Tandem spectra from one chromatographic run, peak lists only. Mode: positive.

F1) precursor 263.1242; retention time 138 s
strong (>30%): 120.0544
medium (5-30%): 121.0571 116.0438 103.0264 70.0326

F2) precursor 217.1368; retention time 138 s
strong (>30%): 146.0926 86.0666
medium (5-30%): 169.0605 168.0568 146.0357 144.0542 132.0215 130.0457 129.0267 127.0490 127.0080 115.0271 110.0457 84.0484
weak (<5%): 192.0145 167.0567 142.0513 129.0448 110.9469 84.0131

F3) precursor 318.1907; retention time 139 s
strong (>30%): 159.0905
medium (5-30%): 160.0934 129.0771 120.0547 114.0644 102.0632 86.0666 72.0490
weak (<5%): 204.0459 187.0882 173.1074 173.0703 150.0356 142.0982 132.0766 123.0908 116.0431 110.0435 87.0245 84.0499 70.0323

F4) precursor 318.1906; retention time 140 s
strong (>30%): 159.0903
medium (5-30%): 173.1071 160.0936 129.0765 120.0540 114.0642 102.0634 86.0663 72.0489
weak (<5%): 187.0883 173.0698 132.0765 123.0903 116.0442 110.0433 87.0256 84.0505

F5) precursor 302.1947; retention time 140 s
strong (>30%): 188.0513 143.0940 86.0661 72.0486
medium (5-30%): 205.0806 171.0909 170.0397 159.0684 146.0369 144.0970 144.0572 132.0770 132.0564 130.0401 129.0772 120.0546 110.0441 84.0509
weak (<5%): 268.0907 231.1539 211.1052 203.1217 198.0583 189.1057 187.1230 182.0751 175.0982 172.0934 158.0663 157.1111 130.0629 118.0582 116.0444 112.0602 95.0302 70.0331

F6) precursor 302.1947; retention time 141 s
strong (>30%): 188.0506 143.0936 72.0485
medium (5-30%): 171.0906 159.0700 157.1116 146.0364 144.0956 144.0572 132.0765 132.0560 129.0769 110.0423 86.0663
weak (<5%): 231.1519 205.0798 203.1186 189.0546 175.0981 170.0390 158.0687 156.0532 130.0651 130.0391 120.0550 118.0573 118.0399 116.0431 100.0482 84.0499 84.0132 73.0510 70.0337

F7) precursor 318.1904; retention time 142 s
strong (>30%): 173.1080 159.0908 129.0766 120.0547 86.0664
medium (5-30%): 219.1164 205.0981 204.0472 201.1032 199.0703 192.0660 187.0858 175.0957 173.0718 169.1122 163.0404 160.0952 159.0530 158.0951 150.0351 141.0797 132.0770 130.0391 116.0440 114.0645 114.0278 110.0439 104.0249 102.0620 91.0258 84.0499 84.0137 72.0489 70.0332
weak (<5%): 140.0841 118.0612

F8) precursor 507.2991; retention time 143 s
strong (>30%): 507.2983 263.1450 131.0563
medium (5-30%): 393.2260 375.2136 360.2021 264.1482 245.1335 244.1136 227.1223 226.1018 217.1369 201.1041 173.1072 149.0688 132.0591 132.0415 129.0774 120.0547 116.0435 114.0283 113.0433 110.0443 86.0659 86.0302 70.0327
weak (<5%): 489.2853 376.2133 246.1296 228.1194 213.1042 197.1093 187.0867 169.1122 164.0486 157.1101

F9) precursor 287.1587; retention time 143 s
strong (>30%): 287.1570 228.1058 175.0978 174.0672 158.0693 129.0777 128.0818 116.0434 86.0663 72.0487 70.0329
medium (5-30%): 258.1096 243.1648 227.1221 224.1194 214.1161 200.1071 184.1126 182.0976 181.1126 170.0741 156.0546 153.1156 143.0938 132.0767 130.0729 128.0553 120.0545 115.0600 114.0763 112.0601 110.0699 110.0432 86.0310 85.0340 84.0502

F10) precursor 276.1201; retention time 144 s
strong (>30%): 276.1192 258.1076 230.1123 214.1158 197.0887 86.0661 70.0332
medium (5-30%): 259.1151 235.0962 234.0963 231.1104 216.0841 215.1193 212.1008 175.0973 172.0919 170.0760 168.0558 164.0491 156.0554 153.0464 151.0517 146.0928 145.0435 143.0620 130.0615 130.0385 129.0767 120.0545 117.0427 116.0427 110.0441 91.0238 84.0513 84.0141 72.0486

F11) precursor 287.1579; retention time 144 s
strong (>30%): 287.1579 228.1061 175.0977 158.0696 116.0441 112.0593 70.0332
medium (5-30%): 258.1094 227.1218 214.1164 200.1106 184.1126 183.1277 182.0962 181.1128 174.0665 170.0758 157.0795 156.0548 153.1149 143.0946 132.0766 130.0719 129.0777 128.0824 128.0556 126.0295 120.0541 115.0602 114.0750 110.0438 86.0663 86.0299 85.0343 84.0487 72.0487

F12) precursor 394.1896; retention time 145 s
strong (>30%): 136.0511 120.0546 86.0663
medium (5-30%): 281.0987 279.1183 249.1438 233.1469 215.1213 164.0494 156.0534 129.0774 121.0586 116.0440 110.0440 102.0265 84.0500 70.0331
weak (<5%): 316.0343 261.0730 251.1210 236.0788 235.1025 213.1042 213.0700 201.1043 197.1091 194.0988 183.1286 183.0923 182.1091 175.0975 169.1130 169.0762 167.0614 126.0295 84.0144

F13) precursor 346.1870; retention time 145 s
strong (>30%): 187.0874
medium (5-30%): 229.1023 215.0854 212.0741 201.1039 198.0581 183.0918 169.0753 166.0643 152.0473 144.0571 142.0625 141.0777 132.0769 129.0769 127.0608 120.0544 116.0432 110.0436 86.0662 84.0504 72.0487 70.0331
weak (<5%): 231.1528 231.1171 200.1212 197.0745 188.0916 188.0503 175.0967 173.0713 170.0610 157.0761 156.0543 155.0948 143.0643

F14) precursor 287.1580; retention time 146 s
strong (>30%): 287.1585 228.1061 175.0979 174.0657 158.0702 116.0438 112.0590 70.0327
medium (5-30%): 258.1087 243.1651 229.1082 227.1217 214.1159 200.1094 197.0877 185.0818 184.1126 182.0971 181.1143 170.0763 156.0533 153.1158 144.0563 143.0936 132.0760 130.0715 129.0763 128.0566 115.0602 114.0749 110.0431 86.0653 86.0293 85.0350 84.0511 72.0485

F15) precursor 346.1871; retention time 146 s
strong (>30%): 187.0876 142.0622
medium (5-30%): 229.1022 212.0741 201.1048 188.0910 170.0600 169.0758 166.0639 141.0783 132.0764 129.0768 127.0609 120.0547 110.0438 86.0662 72.0485
weak (<5%): 246.1284 231.1156 215.0834 214.1014 213.0787 200.1206 197.0736 188.0501 183.0925 175.0985 156.0546 152.0482 144.0574 143.0640 128.0439 124.0499 88.0096 84.0509 70.0321

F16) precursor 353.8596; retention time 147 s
strong (>30%): 215.1204 197.1081 183.1291 175.0979 110.0437 86.0661 70.0328
medium (5-30%): 318.1450 307.1520 292.1310 288.1905 271.1623 239.0985 235.1016 221.0864 211.1261 211.0998 195.0686 171.0905 170.0966 167.0716 164.0481 158.0702 156.0534 141.0393 129.0770 120.0538 116.0435 115.0597 113.0439 112.0585 111.0475 102.0272 98.0314 84.0508 84.0143

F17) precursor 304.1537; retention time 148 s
strong (>30%): 188.0506 159.0691 146.0366
medium (5-30%): 205.0791 189.0541 170.0385 144.0570 132.0556 130.0397 86.0665 72.0486
weak (<5%): 160.0719 158.0621 147.0400 146.0940 143.0942 142.0415 132.0759 118.0388

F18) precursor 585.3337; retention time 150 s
strong (>30%): 585.3348 342.1685
medium (5-30%): 499.3040 498.3001 359.1988 358.1882 255.1307 254.1382 245.1705 245.1087 244.1133 243.1177 237.1188 229.1011 226.1389 215.1213 213.1413 201.1052 197.1089 186.1029 183.1298 175.0989 169.1127 155.0592 129.0771 116.0440 110.0443 86.0662 70.0329
weak (<5%): 343.1738 316.1739 244.0756 211.1263 185.1453 169.0762 147.0549

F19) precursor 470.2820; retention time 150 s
strong (>30%): 245.1703 86.0663
medium (5-30%): 246.1735 199.1615 132.0769
weak (<5%): 201.1051 194.0608 129.0767 120.0542 116.0436 110.0445 87.0700

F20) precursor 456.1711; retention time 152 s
strong (>30%): 456.1716
medium (5-30%): 236.0757 221.0749 194.0257
weak (<5%): 237.0791 222.0775 220.0670 195.0287 182.0241 167.0125 164.9966 86.0661

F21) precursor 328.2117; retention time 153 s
strong (>30%): 215.1212 185.1444 169.1121 86.0663 70.0328
medium (5-30%): 231.1545 229.1367 217.1368 197.1094 197.0262 183.1282 175.0989 170.1143 164.9961 156.0542 136.9977 132.0774 129.0779 120.0542 110.0438 84.0508 72.0488
weak (<5%): 233.1309 216.1219 213.1418 183.0927 173.1059 167.0112 155.0596 141.0768 136.0375 130.0403 118.0590 100.0475 84.0132 69.0381

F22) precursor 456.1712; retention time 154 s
strong (>30%): 456.1714
medium (5-30%): 236.0753 221.0745 194.0253
weak (<5%): 321.1626 277.1342 276.1312 237.0789 226.1007 225.1555 222.0772 220.0668 201.1042 199.1604 198.1065 197.1087 195.0288 187.0867 185.1444 183.1293 182.0251 175.0985 171.0919 169.1128 167.0135 164.9966 143.0940 129.0772 120.0540 116.0439 115.0595 110.0435 86.0667 84.0504 72.0489 70.0328

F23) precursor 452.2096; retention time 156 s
strong (>30%): 320.1604 276.1318
medium (5-30%): 452.2074 321.1639 277.1354 258.1209 226.1012 136.0375
weak (<5%): 442.2701 322.1656 198.1054 187.0878 173.0714 137.0394 123.0544 120.0548 115.0602 86.0664 70.0328

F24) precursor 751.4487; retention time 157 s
strong (>30%): 751.4482
medium (5-30%): 637.3774 508.3020 507.2991 490.2910 489.2880 393.2270 375.2157 263.1458 245.1339 217.1373 131.0565 86.0299
weak (<5%): 734.4396 733.4368 638.3799 621.3700 619.3662 604.3547 471.2777 377.2189 376.2186 359.2090 358.1908 357.2034 264.1492 262.1620 244.1138 243.1289 228.1189 227.1216 226.1014 200.1093 149.0689 114.0279 113.0439

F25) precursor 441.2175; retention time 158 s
strong (>30%): 357.1712 230.1224 212.1100 164.0850 86.0665
medium (5-30%): 423.2067 406.1971 405.1946 387.1823 358.1746 292.1055 279.1571 244.0807 234.0941 231.1244 215.1205 213.1089 199.1621 197.1099 196.1137 194.0985 185.1442 183.1287 169.1120 168.0807 166.0646 165.0885 157.1108 129.0771 128.0819 120.0547 116.0447 110.0438 102.0262 96.0156 70.0334

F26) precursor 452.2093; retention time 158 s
strong (>30%): 320.1606 276.1317
medium (5-30%): 452.2081 339.1201 321.1614 318.1443 277.1350 276.0842 258.1206 250.0926 229.1363 226.1014 215.1218 198.1050 197.1104 183.1288 182.0239 162.0548 145.0371 136.0378 129.0770 120.0544 110.0441 102.0269 86.0665 70.0332
weak (<5%): 442.2705 279.0826 234.0585 194.0253 175.0980 166.0652 164.0486 116.0444 115.0592 84.0506

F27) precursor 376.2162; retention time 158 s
strong (>30%): 215.1208 131.0562 86.0299
medium (5-30%): 376.2183 358.1913 357.2034 263.1454 261.1416 245.1335 244.1138 243.1272 228.1191 227.1209 226.1011 217.1369 203.0834 200.1101 197.1089 170.0951 149.0685 146.0933 140.0473 132.0769 132.0594 129.0407 120.0544 116.0440 115.0486 114.0284 113.0438 102.0273 97.0361 86.0664 69.0377
weak (<5%): 79.0230 73.0328

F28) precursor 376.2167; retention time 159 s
strong (>30%): 215.1212 197.1090 131.0564 86.0667 86.0302
medium (5-30%): 376.2173 357.2031 263.1462 261.1406 245.1333 244.1134 243.1263 228.1192 227.1223 226.1013 217.1363 216.1239 203.0840 198.1114 187.0881 170.0960 149.0686 146.0940 132.0764 132.0607 129.0769 129.0405 120.0544 116.0447 115.0493 114.0282 113.0439 102.0265 97.0362 70.0330 69.0378

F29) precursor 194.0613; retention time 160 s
strong (>30%): 148.0520 120.0546 106.0375 105.0177 94.0369 93.0404 91.0250 77.0073
medium (5-30%): 166.0662 149.0545 134.0354 133.0274 130.0407 122.0332 121.0591 121.0397 118.0390 117.0317 110.0315 108.0531 107.0446 104.0251 103.0264 96.0506 95.0202 93.0037 92.0211 84.0505 84.0137 83.0194 82.0345 80.0190 79.0233 78.0105 67.0199 65.0065

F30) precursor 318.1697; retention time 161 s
strong (>30%): 188.0505 157.1108 144.0569 86.0663
medium (5-30%): 205.0799 189.0539 182.0394 171.0708 170.0381 159.0688 158.1142 156.0568 154.0423 146.0368 136.0371 127.0606 120.0546 87.0693
weak (<5%): 260.0406 245.1707 215.0977 185.1085 157.0604 147.0384 145.0601 143.0497 132.0770 132.0566 130.0394 129.0761 129.0424 118.0385 110.0441 99.0622 84.0501 69.0376

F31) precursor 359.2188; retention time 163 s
strong (>30%): 212.0734 201.1047 200.1205 183.0923 166.0643 155.0950 141.0784 86.0662
medium (5-30%): 296.1844 247.1135 246.1287 245.1089 229.1012 228.1166 213.0760 211.0892 202.1088 197.0234 188.0506 187.0873 184.0937 169.1119 167.0665 164.9962 156.0797 142.0817 138.0670 132.0765 129.0775 120.0542 116.0446 109.9965 97.9947 87.0698 87.0259 70.0335

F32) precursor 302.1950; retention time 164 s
strong (>30%): 143.0941 86.0663
medium (5-30%): 189.1029 171.0913 142.0986 132.0771
weak (<5%): 265.1288 264.1457 144.0969 124.0872 87.0693 75.0240 69.0378

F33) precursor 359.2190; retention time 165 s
strong (>30%): 212.0736 201.1044 183.0920 166.0646 141.0781 86.0662
medium (5-30%): 296.9889 263.1233 247.1126 246.1288 229.1012 228.1184 211.0891 202.1072 200.1203 197.0252 194.0614 187.0884 184.0956 184.0764 174.0665 169.1119 156.0795 155.0952 138.0666 132.0766 120.0545 113.0810 109.9956 70.0332
weak (<5%): 213.1043 213.0790 164.9977 88.0086 87.0694 84.0498

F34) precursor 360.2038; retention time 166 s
strong (>30%): 201.1044 156.0789 86.0663
medium (5-30%): 247.1141 229.1017 212.0744 202.1081 200.1203 187.0876 184.0772 183.0923 166.0645 155.0948 141.0782 138.0670 132.0764 120.0548 88.0089
weak (<5%): 263.1265 215.1217 213.1053 211.0892 203.1077 184.0932 169.1113 157.0831 142.0788 142.0626 129.0764 116.0450 113.0810 109.9962 97.9949 96.0523 87.0700 70.0327

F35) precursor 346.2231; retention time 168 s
strong (>30%): 187.1239 86.0664
medium (5-30%): 233.1327 215.1209 199.1613 197.1088 185.1445 169.1121 152.0840 142.0987 132.0766 125.0818 74.0284 72.0496
weak (<5%): 245.1682 243.1176 234.1374 231.1507 213.1425 188.1286 186.1481 144.0572 141.1145 120.0548 110.0435 87.0696

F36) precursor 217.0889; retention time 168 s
strong (>30%): 173.0593 155.0476 111.0169 83.0184
medium (5-30%): 217.0888 174.0695 156.0519 137.0346 127.0498 113.0332 101.0308 99.0159
weak (<5%): 146.0741 129.0299 118.0375

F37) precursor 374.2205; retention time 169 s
strong (>30%): 243.1179 215.1212 197.1093 132.0770 86.0665
medium (5-30%): 372.2103 310.2002 278.1714 244.1205 242.1340 233.1476 225.1069 216.1247 208.0792 198.1123 170.0966 165.0806 131.0929 120.0544 116.0439 102.0269 87.0699 84.0140 70.0333
weak (<5%): 261.1317 199.1604 196.1251 186.1059 183.0915 166.0645 157.1110 152.0844 130.0263 129.0773 129.0409 110.0452

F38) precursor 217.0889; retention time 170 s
strong (>30%): 173.0597 155.0471 111.0171 83.0187
medium (5-30%): 217.0887 156.0509 137.0343 129.0297 127.0500 113.0323 112.0209 101.0312 99.0169
weak (<5%): 174.0660 170.0768 115.0274 105.0433 102.0343 91.0246 88.9932 87.0126 67.0219

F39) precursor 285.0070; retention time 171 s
strong (>30%): 155.9887 108.0172 92.0202
medium (5-30%): 185.0782 129.9913 120.0548 109.0183 93.0232 70.0335
weak (<5%): 252.1531 237.1476 227.0875 188.0485 163.0863 157.9847 154.0405 149.0724 144.0563 142.0237 138.0388 132.0588 131.9882 131.0620 130.0398 129.0785 127.0082 121.0750 120.0300 118.0373 114.0273 110.0342 105.0414 103.0257 86.0661 80.0191 65.0048

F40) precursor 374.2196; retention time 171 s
strong (>30%): 243.1178 215.1209 197.1091 132.0771 86.0664
medium (5-30%): 244.1216 233.1482 225.1058 216.1231 200.1199 198.1128 183.0937 182.1082 170.0975 144.0781 129.0773 120.0547 116.0442 102.0266 87.0699 84.0143
weak (<5%): 261.1298 201.1186 184.0951 158.0956 155.0937 152.0845 146.0940 141.0439 138.0656 133.0805 130.0400 129.0414 110.0430 84.0512 70.0330

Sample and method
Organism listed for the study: Several mushrooms species
MS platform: impact HD
This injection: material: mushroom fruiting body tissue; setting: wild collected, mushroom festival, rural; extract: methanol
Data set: Mount Pisgah Mushrooms 2019 Samples
